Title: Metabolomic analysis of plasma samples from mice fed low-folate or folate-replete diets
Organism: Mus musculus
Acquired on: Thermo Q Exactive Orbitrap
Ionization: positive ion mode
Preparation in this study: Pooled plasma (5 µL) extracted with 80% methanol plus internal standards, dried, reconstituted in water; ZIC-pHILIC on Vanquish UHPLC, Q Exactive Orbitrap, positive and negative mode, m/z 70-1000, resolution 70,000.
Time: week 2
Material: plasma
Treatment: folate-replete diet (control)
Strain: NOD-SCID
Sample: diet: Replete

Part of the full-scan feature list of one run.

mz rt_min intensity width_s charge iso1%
276.196 4.14 4.6e5 189 - -
182.081 4.14 4.2e5 19 - -
273.955 4.14 1.5e5 18 - -
140.071 4.14 9.9e4 46 - -
283.165 4.14 9.7e4 27 - -
249.185 4.14 9.4e4 76 - -
636.555 4.14 9.1e4 20 - -
746.568 4.14 8.9e4 28 - -
400.244 4.16 3.5e5 210 - -
257.113 4.16 2.8e5 19 - -
371.315 4.16 1.2e5 170 - -
261.144 4.18 2.1e5 32 - -
165.055 4.18 1.2e5 25 - -
84.620 4.18 1.2e5 21 - -
835.409 4.18 9.1e4 13 - -
243.134 4.20 1.3e5 50 - -
246.074 4.20 9.1e4 13 - -
336.193 4.20 9.0e4 74 - -
119.086 4.20 8.4e4 20 - -
214.155 4.22 1.3e5 35 - -
137.079 4.22 8.7e4 12 - -
261.121 4.22 8.1e4 12 - -
107.070 4.22 7.7e4 58 - -
159.113 4.22 7.7e4 32 - -
172.097 4.24 4.9e5 28 - -
212.081 4.24 1.4e5 21 - -
97.040 4.24 1.0e5 49 - -
212.091 4.26 7.8e5 9 - -
277.199 4.26 9.8e4 95 - -
87.062 4.26 7.6e4 12 - -
151.098 4.28 4.3e5 5 - -
98.071 4.28 3.3e5 8 - -
110.071 4.28 2.8e5 7 - -
101.071 4.28 2.1e5 9 - -
128.082 4.28 1.8e5 6 - -
137.082 4.28 1.8e5 5 - -
258.108 4.28 1.8e5 14 - -
97.076 4.28 1.4e5 27 - -
290.135 4.28 1.4e5 22 - -
834.427 4.28 1.3e5 30 - -
136.087 4.28 1.3e5 40 - -
81.045 4.28 1.2e5 137 - -
257.165 4.28 1.0e5 24 - -
90.177 4.28 7.8e4 12 - -
245.113 4.30 9.3e4 26 - -
314.092 4.32 3.8e5 20 - -
185.077 4.32 8.0e4 17 - -
456.236 4.34 1.3e5 77 - -
258.145 4.34 9.5e4 18 - -
149.071 4.34 8.7e4 9 - -
195.088 4.34 8.0e4 34 - -
462.146 4.34 8.0e4 12 - -
176.083 4.36 4.7e5 17 - -
290.171 4.36 1.8e5 27 - -
196.108 4.36 8.3e4 10 - -
163.080 4.36 7.5e4 12 - -
126.066 4.38 9.3e5 20 - -
212.087 4.38 3.7e5 51 - -
176.080 4.38 2.0e5 18 - -
195.113 4.38 1.3e5 29 - -
167.118 4.38 1.1e5 38 - -
180.077 4.38 8.9e4 14 - -
168.102 4.38 8.0e4 14 - -
401.247 4.38 7.8e4 12 - -
141.091 4.38 7.7e4 12 - -
131.034 4.40 5.5e5 8 - -
160.097 4.40 3.2e5 37 - -
176.030 4.40 2.7e5 8 - -
212.013 4.40 1.4e5 15 - -
137.096 4.40 1.2e5 112 - -
87.175 4.40 1.1e5 15 - -
165.102 4.40 9.4e4 39 - -
393.290 4.40 9.0e4 76 - -
168.113 4.40 8.0e4 31 - -
136.062 4.42 6.1e5 14 - -
112.076 4.42 1.3e5 29 - -
148.097 4.42 8.4e4 33 - -
212.081 4.44 1.7e5 23 - -
208.191 4.44 1.2e5 18 - -
225.123 4.44 1.1e5 51 - -
146.977 4.44 7.6e4 19 - -
84.620 4.46 9.4e4 6 - -
128.954 4.46 8.4e4 29 - -
85.028 4.48 2.5e5 10 - -
176.038 4.48 1.9e5 21 - -
192.102 4.48 1.6e5 26 - -
271.092 4.50 2.4e5 20 - -
132.066 4.50 2.2e5 25 - -
143.082 4.50 1.9e5 20 - -
175.090 4.50 1.3e5 90 - -
242.113 4.50 1.0e5 20 - -
128.071 4.52 5.5e5 24 - -
805.555 4.52 1.1e5 27 - -
74.068 4.52 8.2e4 81 - -
184.097 4.54 2.4e5 32 - -
176.066 4.54 9.3e4 27 - -
98.060 4.54 9.2e4 48 - -
70.065 4.54 9.1e4 6 - -
219.136 4.54 8.4e4 7 - -
186.160 4.54 8.4e4 12 - -
210.134 4.56 4.4e5 18 - -
139.042 4.56 2.0e5 12 - -
199.108 4.56 1.4e5 31 - -
90.065 4.56 1.3e5 6 - -
172.060 4.56 1.2e5 29 - -
130.054 4.56 1.1e5 10 - -
182.085 4.56 1.1e5 20 - -
213.160 4.56 1.1e5 12 - -
152.057 4.56 1.1e5 18 - -
336.180 4.56 8.1e4 10 - -
217.118 4.58 4.3e5 33 - -
144.066 4.58 2.8e5 35 - -
130.055 4.58 1.8e5 13 - -
829.085 4.58 1.6e5 17 - -
628.537 4.58 7.7e4 11 - -
176.154 4.60 3.3e5 25 - -
160.133 4.60 2.1e5 13 - -
187.108 4.60 1.6e5 52 - -
220.143 4.60 1.5e5 21 - -
212.015 4.60 1.3e5 12 - -
179.099 4.60 1.0e5 26 - -
96.044 4.60 8.9e4 27 - -
167.101 4.60 7.6e4 47 - -
392.203 4.60 7.6e4 13 - -
176.100 4.62 8.3e5 25 - -
171.077 4.62 7.8e5 52 - -
85.076 4.62 5.7e5 12 - -
85.028 4.62 3.5e5 8 - -
114.062 4.62 3.0e5 8 - -
380.173 4.62 1.2e5 52 - -
138.103 4.62 7.7e4 10 - -
186.076 4.64 1.9e5 23 - -
193.159 4.64 9.0e4 10 - -
131.034 4.66 8.7e5 21 - -
117.091 4.66 7.2e5 7 - -
177.089 4.66 4.9e5 27 - -
218.134 4.66 2.7e5 7 - -
238.119 4.66 2.4e5 20 - -
296.149 4.66 2.3e5 25 - -
289.151 4.66 1.9e5 12 - -
387.179 4.66 1.6e5 27 - -
129.103 4.66 1.3e5 7 - -
117.118 4.66 1.0e5 13 - -
87.175 4.66 1.0e5 13 - -
305.124 4.66 9.7e4 7 - -
273.144 4.66 9.7e4 46 - -
186.160 4.66 8.1e4 19 - -
158.081 4.68 5.6e5 37 - -
242.100 4.68 5.5e5 31 - -
227.125 4.68 4.7e5 13 - -
138.055 4.68 4.7e5 17 - -
220.056 4.68 4.5e5 18 - -
118.082 4.68 2.9e5 17 - -
136.048 4.68 2.2e5 17 - -
254.069 4.68 1.6e5 25 - -
208.108 4.68 1.4e5 40 - -
292.066 4.68 1.4e5 12 - -
158.118 4.68 1.3e5 31 - -
246.114 4.68 1.2e5 26 - -
130.011 4.68 1.0e5 19 - -
206.140 4.68 9.8e4 23 - -
219.013 4.68 7.6e4 12 - -
331.002 4.68 7.6e4 18 - -
115.063 4.70 6.0e5 15 - -
176.104 4.70 2.6e5 17 - -
86.071 4.70 2.3e5 15 - -
180.063 4.70 1.6e5 15 - -
186.185 4.70 1.3e5 17 - -
117.051 4.70 1.2e5 11 - -
220.033 4.70 9.0e4 18 - -
434.038 4.70 8.6e4 10 - -
90.177 4.70 8.6e4 20 - -
154.123 4.70 8.4e4 32 - -
325.154 4.72 8.9e5 15 1 16
176.100 4.72 7.8e5 13 - -
202.108 4.72 5.6e5 32 - -
328.173 4.72 4.1e5 17 - -
114.098 4.72 2.1e5 17 - -
289.047 4.72 1.6e5 13 - -
249.185 4.72 1.3e5 20 - -
114.059 4.72 1.0e5 7 - -
84.620 4.72 9.4e4 18 - -
114.062 4.74 3.9e5 14 - -
217.015 4.74 2.1e5 13 - -
195.123 4.74 1.5e5 20 - -
100.039 4.74 1.4e5 17 - -
119.090 4.74 1.1e5 24 - -
251.000 4.74 1.1e5 85 - -
173.137 4.74 1.0e5 57 - -
115.075 4.74 9.2e4 21 - -
302.150 4.74 7.7e4 13 - -
114.070 4.76 3.6e5 15 - -
137.046 4.76 2.8e5 23 - -
233.163 4.76 1.9e5 7 - -
114.035 4.76 1.7e5 10 - -
116.079 4.76 1.6e5 15 - -
139.067 4.76 1.3e5 12 - -
107.070 4.76 9.5e4 18 - -
339.141 4.78 7.7e5 11 1 15
121.084 4.78 7.1e5 5 - -
